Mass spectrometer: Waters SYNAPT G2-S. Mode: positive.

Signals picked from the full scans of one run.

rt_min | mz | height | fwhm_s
0.39 | 305.302 | 1.9e4 | 5
0.39 | 334.337 | 1.5e4 | 5
0.39 | 368.424 | 1.2e4 | 5
0.41 | 314.232 | 2.1e5 | 3
0.41 | 497.234 | 1.8e5 | 3
0.41 | 541.260 | 1.5e5 | 3
0.41 | 453.208 | 1.4e5 | 3
0.41 | 585.286 | 9.4e4 | 3
0.41 | 409.182 | 9.3e4 | 3
0.41 | 476.305 | 5.2e4 | 3
0.41 | 316.247 | 4.6e4 | 3
0.41 | 302.232 | 4.5e4 | 3
0.41 | 520.331 | 4.4e4 | 3
0.41 | 328.247 | 4.1e4 | 3
0.41 | 338.232 | 4.1e4 | 3
0.41 | 432.279 | 3.5e4 | 3
0.41 | 289.928 | 2.1e4 | 3
0.41 | 268.190 | 1.7e4 | 3
0.41 | 537.229 | 1.6e4 | 3
0.41 | 415.252 | 1.6e4 | 3
0.41 | 371.226 | 1.6e4 | 3
0.41 | 493.203 | 1.6e4 | 3
0.41 | 388.253 | 1.5e4 | 3
0.41 | 581.255 | 1.4e4 | 3
0.41 | 437.234 | 1.4e4 | 3
0.41 | 185.082 | 1.3e4 | 4
0.41 | 625.282 | 1.3e4 | 3
0.41 | 587.287 | 1.1e4 | 4
0.41 | 459.278 | 1.1e4 | 3
0.43 | 310.201 | 6.3e5 | 4
0.43 | 286.201 | 6.1e5 | 3
0.43 | 312.215 | 9.5e4 | 4
0.43 | 330.227 | 9.0e4 | 3
0.43 | 284.185 | 6.5e4 | 4
0.43 | 358.258 | 6.4e4 | 4
0.43 | 365.156 | 3.7e4 | 4
0.43 | 356.242 | 2.5e4 | 4
0.43 | 342.227 | 1.5e4 | 3
0.43 | 449.177 | 1.3e4 | 4
0.43 | 321.131 | 1.1e4 | 4
0.43 | 327.200 | 9.7e3 | 4
0.44 | 304.211 | 1.3e5 | 3
0.44 | 332.242 | 9.6e4 | 4
0.44 | 546.113 | 8.1e4 | 3
0.44 | 309.120 | 8.0e4 | 4
0.44 | 271.165 | 6.2e4 | 4
0.44 | 293.147 | 2.7e4 | 4
0.44 | 328.211 | 2.7e4 | 4
0.44 | 302.196 | 2.1e4 | 4
0.44 | 344.242 | 1.7e4 | 4
0.44 | 464.190 | 1.7e4 | 3
0.44 | 260.185 | 1.3e4 | 4
0.44 | 130.050 | 1.2e4 | 5
0.44 | 354.226 | 1.0e4 | 4
0.44 | 272.185 | 1.0e4 | 3
0.46 | 257.149 | 3.1e4 | 3
0.46 | 295.105 | 2.2e4 | 4
0.49 | 751.230 | 3.5e5 | 16
0.49 | 710.204 | 1.1e5 | 10
0.49 | 693.177 | 3.0e4 | 10
0.49 | 832.237 | 1.2e4 | 11
0.49 | 1117.331 | 1.1e4 | 20
0.51 | 181.072 | 6.1e4 | 4
0.51 | 268.190 | 5.1e4 | 4
0.51 | 185.104 | 3.1e4 | 5
0.51 | 684.200 | 3.0e4 | 11
0.51 | 758.219 | 2.1e4 | 11
0.51 | 223.084 | 1.6e4 | 5
0.51 | 536.163 | 1.1e4 | 93
0.51 | 591.420 | 1.0e4 | 4
0.53 | 453.208 | 1.3e5 | 4
0.53 | 497.234 | 1.3e5 | 4
0.53 | 409.182 | 1.0e5 | 4
0.53 | 541.260 | 9.3e4 | 4
0.53 | 185.129 | 6.2e4 | 5
0.53 | 476.305 | 5.5e4 | 4
0.53 | 365.156 | 5.4e4 | 4
0.53 | 272.085 | 5.0e4 | 5
0.53 | 585.286 | 4.9e4 | 5
0.53 | 432.279 | 4.7e4 | 4
0.53 | 126.092 | 4.4e4 | 5
0.53 | 520.331 | 4.3e4 | 4
0.53 | 371.227 | 2.5e4 | 4
0.53 | 564.357 | 2.4e4 | 3
0.53 | 388.253 | 2.4e4 | 4
0.53 | 629.312 | 2.2e4 | 3
0.53 | 321.130 | 1.9e4 | 4
0.53 | 415.252 | 1.9e4 | 4
0.53 | 327.201 | 1.9e4 | 4
0.53 | 282.907 | 1.7e4 | 5
0.53 | 207.110 | 1.7e4 | 5
0.53 | 128.082 | 1.7e4 | 6
0.53 | 449.177 | 1.5e4 | 4
0.53 | 493.203 | 1.5e4 | 4
0.53 | 125.108 | 1.4e4 | 5
0.53 | 537.229 | 1.3e4 | 4
0.53 | 459.278 | 1.2e4 | 4
0.53 | 608.383 | 1.2e4 | 4
0.53 | 581.255 | 1.0e4 | 6
0.53 | 673.338 | 1.0e4 | 3
